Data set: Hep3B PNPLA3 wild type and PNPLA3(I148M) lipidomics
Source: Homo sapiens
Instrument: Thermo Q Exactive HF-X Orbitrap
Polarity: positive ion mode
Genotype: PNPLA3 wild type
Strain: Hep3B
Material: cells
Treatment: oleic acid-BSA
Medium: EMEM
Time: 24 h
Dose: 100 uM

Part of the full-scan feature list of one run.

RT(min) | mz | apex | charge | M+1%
10.41 | 1649.065 | 6.8e5 | - | -
10.41 | 820.599 | 5.1e5 | - | -
10.43 | 729.661 | 4.9e6 | 1 | 41
10.43 | 885.548 | 4.4e6 | 1 | 52
10.43 | 492.477 | 3.9e6 | 1 | 37
10.43 | 510.488 | 3.5e6 | 1 | 28
10.43 | 822.527 | 3.0e6 | 1 | 46
10.43 | 790.560 | 1.9e6 | 1 | 69
10.43 | 532.470 | 1.7e6 | 1 | 35
10.43 | 1050.693 | 1.1e6 | 1 | 70
10.43 | 907.531 | 9.1e5 | 1 | 52
10.43 | 743.677 | 9.0e5 | - | -
10.43 | 773.532 | 7.7e5 | - | -
10.43 | 386.341 | 5.9e5 | - | -
10.43 | 1542.075 | 5.8e5 | - | -
10.44 | 796.576 | 2.6e6 | - | -
10.44 | 726.506 | 2.6e6 | 1 | 40
10.44 | 1555.092 | 8.8e5 | 1 | 94
10.44 | 647.645 | 7.3e5 | - | -
10.44 | 719.647 | 5.9e5 | - | -
10.46 | 702.651 | 6.9e6 | - | -
10.46 | 862.624 | 3.5e6 | 1 | 56
10.46 | 691.574 | 1.4e6 | - | -
10.46 | 384.325 | 8.5e5 | - | -
10.46 | 883.604 | 7.7e5 | - | -
10.46 | 1493.081 | 7.0e5 | - | -
10.46 | 909.545 | 5.3e5 | - | -
10.46 | 866.578 | 5.2e5 | - | -
10.47 | 755.556 | 4.0e6 | - | -
10.47 | 887.562 | 3.2e6 | 1 | 65
10.47 | 819.511 | 1.3e6 | - | -
10.47 | 1679.128 | 8.2e5 | - | -
10.47 | 589.518 | 6.7e5 | - | -
10.47 | 676.490 | 6.3e5 | - | -
10.47 | 607.390 | 6.3e5 | - | -
10.47 | 910.549 | 5.5e5 | - | -
10.49 | 868.606 | 1.2e6 | 1 | 55
10.50 | 1581.111 | 1.3e6 | 1 | 80
10.50 | 928.591 | 8.3e5 | 1 | 60
10.50 | 692.578 | 6.5e5 | - | -
10.50 | 786.091 | 6.4e5 | - | -
10.50 | 799.137 | 6.3e5 | - | -
10.50 | 663.639 | 5.9e5 | - | -
10.52 | 750.565 | 2.5e6 | 1 | 49
10.52 | 1550.091 | 2.2e6 | 1 | 127
10.52 | 813.497 | 1.9e6 | 1 | 46
10.52 | 265.252 | 1.7e6 | 1 | 31
10.52 | 1557.106 | 1.4e6 | 1 | 95
10.52 | 848.599 | 1.3e6 | 1 | 46
10.52 | 337.469 | 7.8e5 | - | -
10.52 | 341.124 | 7.5e5 | - | -
10.52 | 1494.068 | 7.4e5 | - | -
10.53 | 1567.115 | 7.3e6 | 1 | 93
10.53 | 603.534 | 5.8e6 | 1 | 39
10.53 | 1572.068 | 2.2e6 | 1 | 85
10.53 | 1519.094 | 1.5e6 | - | -
10.53 | 1531.095 | 1.4e6 | 1 | 71
10.53 | 1506.082 | 7.6e5 | 1 | 51
10.53 | 734.567 | 7.5e5 | - | -
10.55 | 748.511 | 1.6e6 | - | -
10.55 | 247.242 | 1.1e6 | - | -
10.55 | 759.551 | 1.0e6 | - | -
10.55 | 709.690 | 6.9e5 | - | -
10.55 | 791.541 | 6.8e5 | - | -
10.56 | 786.528 | 7.2e6 | 1 | 53
10.56 | 890.574 | 4.5e6 | 1 | 62
10.56 | 613.519 | 4.2e6 | 1 | 36
10.56 | 690.540 | 1.5e6 | 1 | 59
10.56 | 741.560 | 5.6e5 | - | -
10.58 | 1500.095 | 2.5e6 | 1 | 90
10.58 | 873.549 | 1.3e6 | 1 | 56
10.58 | 916.590 | 8.9e5 | - | -
10.59 | 707.585 | 2.7e6 | - | -
10.59 | 703.419 | 1.2e6 | - | -
10.61 | 703.517 | 6.0e6 | - | -
10.61 | 741.528 | 5.8e6 | 1 | 36
10.61 | 703.709 | 1.3e6 | - | -
10.61 | 704.483 | 1.3e6 | - | -
10.61 | 1485.131 | 7.8e5 | - | -
10.62 | 811.530 | 4.1e6 | - | -
10.62 | 703.460 | 2.0e6 | 1 | 42
10.62 | 703.234 | 1.9e6 | 1 | 48
10.62 | 1535.132 | 1.0e6 | - | -
10.62 | 610.186 | 6.0e5 | - | -
10.64 | 703.666 | 2.7e6 | 1 | 48
10.64 | 1428.122 | 2.7e6 | 1 | 124
10.64 | 788.531 | 1.3e6 | - | -
10.64 | 1459.119 | 1.2e6 | 1 | 99
10.64 | 391.777 | 1.1e6 | - | -
10.64 | 1074.335 | 8.4e5 | - | -
10.64 | 1433.103 | 7.0e5 | 1 | 105
10.65 | 703.481 | 3.1e6 | - | -
10.65 | 1467.101 | 1.3e6 | 1 | 99
10.65 | 1065.847 | 8.8e5 | 2 | 112
10.65 | 704.935 | 7.4e5 | - | -
10.66 | 742.562 | 6.9e6 | 1 | 46
10.66 | 1445.126 | 4.4e6 | 1 | 95
10.66 | 685.566 | 3.1e6 | 1 | 44
10.66 | 1076.840 | 1.1e6 | 2 | 148
10.66 | 346.333 | 1.1e6 | - | -
10.66 | 1389.195 | 7.4e5 | - | -
10.66 | 723.548 | 7.1e5 | - | -
10.66 | 743.533 | 6.3e5 | - | -
10.68 | 698.147 | 6.9e6 | - | -
10.68 | 709.063 | 6.6e6 | - | -
10.68 | 376.395 | 4.6e6 | - | -
10.68 | 569.542 | 3.3e6 | - | -
10.68 | 710.079 | 3.0e6 | 1 | 31
10.68 | 699.140 | 2.9e6 | - | -
10.68 | 714.562 | 1.2e6 | - | -
10.70 | 563.504 | 2.6e6 | 1 | 32
10.70 | 836.543 | 1.7e6 | 1 | 45
10.70 | 793.542 | 9.5e5 | - | -
10.70 | 666.602 | 8.7e5 | - | -
10.70 | 282.279 | 6.3e5 | - | -
10.70 | 1484.116 | 5.3e5 | - | -
10.71 | 667.613 | 6.1e6 | 1 | 52
10.71 | 1509.136 | 5.2e6 | 1 | 118
10.71 | 702.651 | 4.0e6 | - | -
10.71 | 661.528 | 3.2e6 | 1 | 44
10.71 | 558.485 | 3.0e6 | 1 | 27
10.71 | 778.535 | 2.8e6 | - | -
10.71 | 729.662 | 2.7e6 | - | -
10.71 | 723.600 | 1.4e6 | - | -
10.71 | 365.305 | 1.4e6 | - | -
10.71 | 716.554 | 1.0e6 | - | -
10.71 | 703.729 | 1.0e6 | - | -
10.71 | 786.599 | 9.2e5 | - | -
10.72 | 665.655 | 6.6e6 | 1 | 53
10.72 | 776.581 | 3.2e6 | 1 | 46
10.72 | 844.526 | 2.2e6 | 1 | 58
10.72 | 745.655 | 2.1e6 | - | -
10.72 | 774.524 | 1.6e6 | - | -
10.72 | 214.393 | 1.6e6 | - | -
10.72 | 850.605 | 1.3e6 | - | -
10.74 | 1612.130 | 5.1e6 | 1 | 94
10.74 | 908.616 | 2.3e6 | - | -
10.74 | 313.321 | 8.3e5 | - | -
10.75 | 813.308 | 2.5e6 | - | -
10.75 | 799.913 | 2.4e6 | - | -
10.75 | 818.590 | 1.9e6 | 1 | 69
10.75 | 800.906 | 1.4e6 | - | -
10.75 | 1639.149 | 1.3e6 | - | -
10.75 | 814.322 | 1.2e6 | - | -
10.75 | 227.070 | 1.0e6 | - | -
10.77 | 798.529 | 3.7e6 | - | -
10.77 | 1409.105 | 3.1e6 | 1 | 99
10.77 | 858.598 | 1.7e6 | - | -
10.77 | 709.583 | 1.4e6 | - | -
10.77 | 724.603 | 8.9e5 | - | -
10.77 | 201.644 | 8.7e5 | - | -
10.79 | 201.638 | 9.0e5 | - | -
10.79 | 594.485 | 6.9e5 | - | -
10.80 | 821.585 | 1.2e6 | - | -
10.81 | 760.628 | 5.9e6 | 1 | 54
10.81 | 707.600 | 5.2e6 | 1 | 37
10.81 | 712.546 | 2.0e6 | 1 | 34
10.81 | 799.530 | 1.9e6 | - | -
10.81 | 1638.145 | 1.6e6 | - | -
10.81 | 1444.175 | 1.3e6 | - | -
10.81 | 859.603 | 9.2e5 | - | -
10.83 | 722.552 | 4.9e6 | 1 | 32
10.83 | 712.057 | 4.4e6 | - | -
10.83 | 701.083 | 4.4e6 | - | -
10.83 | 744.495 | 4.4e6 | 1 | 44
10.83 | 713.072 | 1.9e6 | - | -
10.83 | 706.876 | 1.3e6 | - | -
10.83 | 706.182 | 1.3e6 | - | -
10.83 | 589.518 | 7.6e5 | - | -
10.84 | 702.072 | 1.8e6 | - | -
10.84 | 826.600 | 6.7e5 | - | -
10.86 | 214.392 | 1.4e6 | - | -
10.86 | 706.383 | 1.2e6 | - | -
10.86 | 706.205 | 1.0e6 | - | -
10.87 | 855.570 | 4.6e6 | - | -
10.87 | 1570.081 | 1.9e6 | 1 | 114
10.87 | 1488.097 | 1.1e6 | - | -
10.89 | 707.612 | 3.0e6 | - | -
10.89 | 758.383 | 2.3e6 | - | -
10.89 | 770.736 | 2.1e6 | - | -
10.90 | 786.502 | 5.8e6 | 1 | 47
10.90 | 1596.099 | 3.0e6 | 1 | 104
10.90 | 214.395 | 3.0e6 | - | -
10.90 | 520.508 | 2.4e6 | - | -
10.90 | 704.522 | 1.7e6 | - | -
10.92 | 682.561 | 6.2e6 | 1 | 52
10.92 | 766.569 | 1.3e6 | - | -
10.92 | 678.507 | 7.3e5 | - | -
10.95 | 1623.118 | 1.6e6 | - | -
10.95 | 797.073 | 1.4e6 | - | -
10.96 | 664.491 | 3.0e6 | 1 | 50
10.96 | 820.586 | 2.2e6 | 1 | 53
10.96 | 653.546 | 1.7e6 | 1 | 64
10.96 | 1494.108 | 1.5e6 | - | -
10.96 | 931.607 | 1.3e6 | - | -
10.96 | 584.472 | 8.6e5 | - | -
10.98 | 770.507 | 2.6e6 | - | -
10.98 | 733.434 | 9.9e5 | - | -
10.99 | 751.571 | 1.3e6 | - | -
11.01 | 812.517 | 6.3e6 | 1 | 44
